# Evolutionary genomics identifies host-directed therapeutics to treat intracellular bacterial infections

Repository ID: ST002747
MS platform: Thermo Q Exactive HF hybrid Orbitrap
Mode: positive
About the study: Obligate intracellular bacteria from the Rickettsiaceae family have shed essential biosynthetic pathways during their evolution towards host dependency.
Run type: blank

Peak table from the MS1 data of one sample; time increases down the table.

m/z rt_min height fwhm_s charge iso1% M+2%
214.069 5.18 1.9e5 5 - - -
214.112 5.18 1.5e5 5 - - -
371.315 5.18 8.2e4 24 - - -
234.134 5.19 8.3e4 6 - - -
80.049 5.19 8.1e5 13 - - -
218.153 5.19 8.8e4 39 - - -
183.985 5.20 2.0e5 4 - - -
315.264 5.20 1.4e5 3 - - -
88.087 5.20 9.4e4 8 - - -
89.115 5.20 8.9e4 2 - - -
532.303 5.20 8.9e4 3 - - -
221.153 5.20 8.7e4 6 - - -
105.110 5.21 3.0e5 6 - - -
117.066 5.21 1.2e5 13 - - -
204.098 5.22 4.5e5 42 - - -
214.074 5.22 2.8e5 77 - - -
196.180 5.22 2.1e5 15 - - -
196.154 5.22 1.3e5 3 - - -
115.095 5.22 1.1e5 7 - - -
397.793 5.22 1.0e5 15 - - -
703.574 5.22 9.4e4 2 - - -
137.065 5.22 9.0e4 15 - - -
88.112 5.23 1.1e6 4 - - -
61.040 5.23 9.4e5 7 - - -
100.112 5.23 6.7e5 13 - - -
140.996 5.23 4.3e5 39 - - -
277.860 5.23 1.3e5 34 - - -
196.184 5.23 1.0e5 4 - - -
530.288 5.23 2.8e5 3 - - -
182.976 5.23 2.0e5 8 - - -
316.891 5.23 1.0e5 42 - - -
182.190 5.23 8.8e4 32 - - -
330.008 5.23 8.1e4 17 - - -
110.522 5.24 2.7e5 6 - - -
302.196 5.24 1.4e5 3 - - -
196.155 5.24 1.1e5 4 - - -
143.118 5.24 9.2e4 37 - - -
182.939 5.24 8.6e4 11 - - -
88.112 5.25 1.1e6 7 - - -
256.175 5.25 1.0e5 9 - - -
508.303 5.26 8.1e4 3 - - -
97.076 5.26 1.5e5 57 - - -
90.977 5.26 1.1e5 2 - - -
83.060 5.27 1.4e6 2 - - -
196.159 5.27 2.2e5 22 - - -
197.167 5.27 1.1e5 21 - - -
132.077 5.28 2.0e5 8 - - -
85.076 5.28 9.8e4 7 - - -
113.964 5.28 1.5e6 5 - - -
158.154 5.30 6.4e5 5 1 13 -
124.076 5.30 1.6e5 5 - - -
174.128 5.30 1.0e5 19 - - -
287.233 5.30 1.7e5 3 - - -
174.160 5.30 1.3e5 5 - - -
115.075 5.31 1.6e5 39 - - -
131.118 5.32 3.5e5 5 - - -
198.160 5.32 1.1e5 10 - - -
178.107 5.32 1.1e5 82 - - -
99.013 5.32 9.5e4 10 - - -
619.295 5.32 9.0e4 3 - - -
528.393 5.32 6.9e5 5 - - -
132.347 5.32 1.1e5 4 - - -
120.102 5.32 1.1e5 5 - - -
98.060 5.32 1.0e5 7 - - -
113.107 5.32 9.2e4 23 - - -
132.102 5.33 9.7e5 8 - - -
61.040 5.33 8.8e5 1 - - -
92.037 5.33 2.0e5 51 - - -
107.070 5.33 1.9e5 7 - - -
629.323 5.33 1.7e5 4 - - -
139.999 5.33 1.2e5 11 - - -
60.045 5.34 1.0e6 8 - - -
179.128 5.34 8.9e4 8 - - -
197.167 5.35 1.1e5 18 - - -
98.512 5.35 1.4e6 2 - - -
196.178 5.35 2.1e5 8 - - -
214.117 5.35 8.3e4 5 - - -
113.964 5.36 1.4e6 5 1 3 -
214.033 5.36 2.4e5 25 - - -
105.045 5.36 1.0e5 6 - - -
110.522 5.37 2.1e5 3 - - -
182.976 5.37 1.6e5 9 - - -
199.169 5.37 1.1e5 19 - - -
214.028 5.37 9.7e4 3 - - -
577.384 5.38 2.8e5 4 - - -
61.040 5.39 9.6e5 6 - - -
160.023 5.39 1.4e5 18 - - -
80.049 5.40 7.1e5 8 - - -
100.112 5.40 5.7e5 20 - - -
196.119 5.40 1.0e5 27 - - -
98.512 5.41 1.3e6 9 - - -
173.092 5.41 2.3e5 5 - - -
182.994 5.41 1.6e5 10 - - -
362.253 5.41 1.2e5 6 - - -
258.170 5.41 1.0e5 4 - - -
482.324 5.41 8.9e4 4 - - -
196.179 5.42 2.1e5 17 - - -
110.522 5.42 1.7e5 8 - - -
113.964 5.43 1.4e6 3 - - -
99.014 5.43 1.1e5 6 - - -
182.977 5.44 1.4e5 4 - - -
182.976 5.44 1.4e5 10 - - -
91.054 5.44 1.8e5 47 - - -
287.233 5.44 1.2e5 3 - - -
214.101 5.46 6.7e5 23 - - -
77.039 5.46 4.1e5 37 - - -
214.034 5.46 2.3e5 5 - - -
142.004 5.46 1.5e5 50 - - -
99.512 5.46 8.1e4 12 - - -
60.045 5.46 8.7e5 34 - - -
202.180 5.46 3.8e5 5 1 17 -
629.323 5.46 1.4e5 3 - - -
90.977 5.46 9.7e4 4 - - -
104.071 5.46 8.8e4 5 - - -
87.044 5.46 8.3e4 5 - - -
83.060 5.47 1.5e6 4 - - -
528.393 5.47 6.0e5 2 - - -
148.097 5.47 2.7e5 5 - - -
130.086 5.47 2.0e5 8 - - -
214.070 5.47 1.6e5 18 - - -
132.348 5.47 1.0e5 3 - - -
87.136 5.47 9.5e4 6 - - -
133.105 5.47 8.8e4 14 - - -
182.994 5.48 1.3e5 12 - - -
488.355 5.48 1.0e5 7 - - -
143.185 5.48 1.2e5 5 - - -
214.973 5.48 8.7e4 12 - - -
213.211 5.48 8.2e4 4 - - -
113.964 5.49 1.3e6 7 - - -
169.257 5.49 1.1e6 4 - - -
66.115 5.49 5.4e5 5 - - -
119.068 5.49 5.1e5 269 - - -
105.045 5.49 1.1e5 6 - - -
68.129 5.50 7.3e5 5 - - -
487.352 5.50 3.9e5 7 - - -
86.129 5.50 1.8e5 4 - - -
117.102 5.50 1.1e5 6 - - -
84.126 5.51 3.7e5 5 - - -
214.147 5.51 2.3e5 19 - - -
214.112 5.51 1.1e5 5 - - -
80.049 5.52 6.6e5 5 - - -
577.384 5.52 2.8e5 2 1 29 -
397.793 5.52 9.3e4 14 - - -
76.076 5.53 9.1e5 5 - - -
210.100 5.53 1.7e5 5 - - -
99.013 5.53 8.1e4 4 - - -
83.060 5.54 1.5e6 2 - - -
127.073 5.54 1.2e6 5 - - -
155.054 5.54 2.9e5 6 - - -
61.040 5.55 1.0e6 4 - - -
86.096 5.55 5.2e5 30 - - -
133.072 5.55 2.3e5 4 - - -
164.092 5.55 1.8e5 65 - - -
214.067 5.55 9.8e4 4 - - -
214.150 5.55 1.5e5 2 - - -
482.324 5.55 1.2e5 2 - - -
83.060 5.56 1.5e6 2 - - -
98.512 5.57 9.6e5 15 - - -
196.161 5.57 2.6e5 3 - - -
182.978 5.57 1.3e5 4 - - -
113.964 5.57 1.1e6 2 - - -
433.819 5.57 8.1e4 13 - - -
70.065 5.58 1.8e5 5 - - -
196.184 5.58 9.9e4 3 - - -
110.060 5.58 9.2e4 10 - - -
214.112 5.59 1.1e5 3 - - -
213.212 5.59 9.9e4 7 - - -
124.039 5.59 8.5e4 28 - - -
214.064 5.59 8.5e4 6 - - -
138.091 5.60 1.6e5 52 - - -
196.179 5.60 2.3e5 23 - - -
182.994 5.60 1.3e5 13 - - -
125.071 5.60 1.0e5 8 - - -
61.040 5.62 9.6e5 12 - - -
214.100 5.62 6.1e5 10 - - -
86.096 5.62 5.4e5 27 - - -
196.155 5.62 1.2e5 7 - - -
328.892 5.62 9.9e4 6 - - -
84.044 5.63 1.2e5 47 - - -
139.998 5.63 1.1e5 16 - - -
114.091 5.66 1.1e6 14 - - -
117.102 5.66 1.8e5 8 - - -
176.103 5.66 1.5e5 25 - - -
130.097 5.66 1.5e5 2 - - -
214.067 5.66 1.2e5 5 - - -
90.091 5.67 6.9e5 4 - - -
254.222 5.67 2.1e5 22 - - -
182.975 5.67 1.4e5 5 - - -
133.097 5.67 8.6e4 3 - - -
214.080 5.67 7.5e5 20 - - -
214.972 5.67 1.4e5 3 - - -
105.045 5.67 1.0e5 7 - - -
197.167 5.68 1.0e5 9 - - -
74.071 5.69 2.5e5 3 - - -
77.090 5.69 1.7e5 3 - - -
136.135 5.69 1.1e5 3 - - -
84.081 5.69 1.4e6 5 - - -
289.971 5.69 8.8e4 5 - - -
214.149 5.70 1.8e5 5 - - -
88.076 5.71 7.8e5 89 - - -
